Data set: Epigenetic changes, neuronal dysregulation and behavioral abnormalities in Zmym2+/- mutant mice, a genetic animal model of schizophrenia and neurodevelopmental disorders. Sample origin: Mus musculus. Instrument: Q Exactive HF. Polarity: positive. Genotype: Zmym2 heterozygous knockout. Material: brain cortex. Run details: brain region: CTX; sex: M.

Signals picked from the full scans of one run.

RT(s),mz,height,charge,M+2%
273,173.129,2.9e5,-,-
273,199.041,1.3e6,-,-
273,114.067,8.3e5,-,-
273,228.027,6.1e5,1,-
273,116.035,1.4e6,-,-
273,84.044,7.4e5,-,-
273,141.001,4.8e5,-,-
274,198.186,1.8e6,-,-
274,125.071,1.2e6,-,-
274,180.033,6.1e5,-,-
274,166.098,1.1e6,-,-
274,114.067,8.7e5,-,-
274,213.057,5.5e5,-,-
275,159.048,6.9e5,-,-
275,118.065,5.5e5,-,-
275,147.077,4.5e5,1,-
275,199.041,9.8e5,-,-
276,328.233,9.1e5,-,-
276,180.033,6.6e5,-,-
276,311.206,3.4e5,-,-
276,158.027,1.0e6,-,-
276,100.076,2.3e6,-,-
277,125.071,1.4e6,-,-
277,196.170,1.1e6,-,-
277,114.067,6.4e5,-,-
277,263.074,5.3e5,-,-
277,140.107,4.5e5,-,-
278,177.059,1.1e6,-,-
278,158.027,1.0e6,-,-
278,118.065,6.1e5,-,-
278,100.076,2.5e6,-,-
278,123.056,1.9e6,-,-
278,125.071,1.7e6,-,-
279,118.065,6.4e5,-,-
279,166.098,1.1e6,-,-
279,177.059,6.0e5,-,-
279,104.071,4.4e5,1,-
279,114.067,7.4e5,-,-
280,123.056,2.3e6,-,-
280,216.086,8.3e5,-,-
280,123.092,5.1e5,-,-
280,140.054,6.0e5,-,-
281,100.076,2.5e6,-,-
281,198.186,2.1e6,-,-
281,627.535,1.3e6,1,10
281,196.170,1.2e6,-,-
281,158.027,1.2e6,-,-
281,141.001,4.9e5,-,-
281,625.519,3.2e5,1,-
281,125.071,2.0e6,-,-
281,118.065,6.4e5,-,-
282,599.504,1.4e6,1,8
282,788.543,1.1e6,1,13
283,125.071,2.1e6,-,-
283,148.061,3.1e5,-,-
283,196.170,1.2e6,-,-
283,123.056,2.3e6,-,-
283,198.185,2.1e6,-,-
283,137.046,5.8e5,-,-
283,344.262,3.7e5,1,7
283,148.061,3.6e5,-,-
283,86.060,2.8e5,-,-
283,114.092,2.7e5,-,-
284,121.040,3.7e5,-,-
284,603.535,3.2e5,1,-
285,114.067,5.6e5,-,-
286,100.076,2.1e6,-,-
286,123.092,5.4e5,-,-
286,766.559,2.2e6,1,10
286,140.054,2.0e6,1,-
286,134.045,8.3e5,-,-
286,749.532,7.5e5,1,12
286,377.145,5.9e5,1,-
286,137.046,4.3e5,-,-
287,771.515,5.3e5,1,9
287,141.000,5.1e5,-,-
288,100.076,2.6e6,-,-
288,123.056,2.1e6,-,-
288,148.060,4.2e5,-,-
289,114.067,6.9e5,-,-
289,100.076,2.5e6,-,-
289,125.071,2.3e6,1,-
289,118.065,6.3e5,-,-
289,123.056,2.2e6,1,1
289,141.000,4.8e5,-,-
289,140.054,1.5e6,-,-
289,132.077,3.3e5,-,-
289,282.120,3.0e5,-,-
289,742.538,2.7e5,1,-
290,114.067,7.3e5,-,-
290,158.045,6.5e5,-,-
290,166.098,8.8e5,-,-
291,148.061,5.9e5,1,-
291,130.050,4.6e5,-,-
291,212.053,2.5e5,1,-
291,124.087,3.0e6,-,-
291,198.038,1.4e6,1,-
291,263.074,6.5e5,1,-
291,86.060,3.2e5,-,-
291,147.077,2.8e5,-,-
292,100.076,2.5e6,-,-
292,125.071,2.3e6,-,-
292,284.207,3.4e5,1,-
292,196.170,1.2e6,-,-
292,158.027,1.0e6,-,-
292,137.046,2.6e6,-,-
293,240.152,1.3e6,-,-
293,616.176,1.1e6,-,-
293,138.043,3.8e5,-,-
295,138.043,2.7e6,-,-
295,625.519,1.6e6,1,-
295,141.000,4.8e5,-,-
296,623.503,3.0e5,-,-
296,617.180,4.0e5,1,-
296,79.021,2.5e5,-,-
297,274.081,5.7e5,-,-
297,297.191,3.7e5,-,-
297,119.035,2.9e5,-,-
297,599.504,2.0e6,1,10
297,100.076,2.2e6,-,-
297,198.185,1.9e6,1,-
297,125.071,1.0e6,-,-
297,314.217,6.7e5,-,-
297,372.259,2.8e5,-,-
298,274.088,1.9e6,-,-
298,269.079,5.0e5,-,-
298,137.016,9.3e5,-,-
298,137.033,4.7e5,-,-
298,108.081,2.8e5,-,-
298,406.130,8.9e5,1,-
299,196.170,1.1e6,-,-
299,422.349,4.1e5,-,-
299,182.104,8.6e5,-,-
299,79.021,4.5e5,-,-
299,286.310,2.8e5,-,-
299,752.214,3.5e5,-,-
299,159.028,2.2e6,1,-
299,175.002,1.1e6,-,-
299,123.092,7.7e5,-,-
299,427.108,7.0e5,1,-
299,269.095,6.6e5,-,-
299,295.066,6.3e5,-,-
299,110.035,4.7e5,-,-
299,119.036,3.9e5,-,-
300,137.502,2.7e5,-,-
300,114.067,8.9e5,-,-
300,269.099,3.5e5,-,-
301,401.130,7.5e5,-,-
302,270.085,1.5e6,-,-
302,118.065,6.2e5,-,-
302,141.000,5.8e5,-,-
303,539.175,1.2e6,-,-
303,313.125,5.1e5,-,-
303,137.049,2.5e6,-,-
304,137.076,4.6e5,-,-
304,137.050,1.4e6,-,-
304,137.051,7.0e5,-,-
304,114.092,3.2e5,-,-
304,130.050,2.7e5,-,-
304,124.087,2.2e6,-,-
304,314.146,5.6e5,1,-
305,137.049,1.6e6,-,-
305,123.056,1.1e6,-,-
305,147.077,3.3e5,-,-
306,125.071,2.1e6,-,-
306,198.185,2.0e6,-,-
306,136.062,2.0e6,-,-
306,153.066,1.2e6,-,-
306,196.170,1.1e6,-,-
307,559.151,2.4e6,-,-
307,136.062,2.7e6,-,-
307,125.071,2.2e6,-,-
307,196.170,1.1e6,-,-
307,575.125,3.6e5,-,-
307,114.092,3.0e5,-,-
308,100.076,2.6e6,-,-
308,560.155,4.8e5,-,-
308,124.087,2.0e6,-,-
308,196.170,1.1e6,-,-
308,238.165,1.0e6,-,-
308,405.146,3.9e5,-,-
308,140.107,5.1e5,-,-
309,153.066,2.3e6,1,-
309,124.087,1.8e6,-,-
310,100.076,2.5e6,-,-
310,404.142,2.4e6,-,-
310,269.101,1.5e6,1,-
310,159.028,8.3e5,-,-
310,536.185,7.7e5,-,-
310,114.066,7.8e5,1,-
310,138.043,7.0e5,-,-
311,100.076,2.6e6,-,-
311,125.071,2.3e6,-,-
311,158.027,9.1e5,-,-
312,138.049,1.9e6,-,-
312,198.186,2.1e6,-,-
312,168.066,4.4e5,1,-
313,100.076,2.5e6,-,-
313,123.056,1.1e6,-,-
313,108.081,3.3e5,1,-
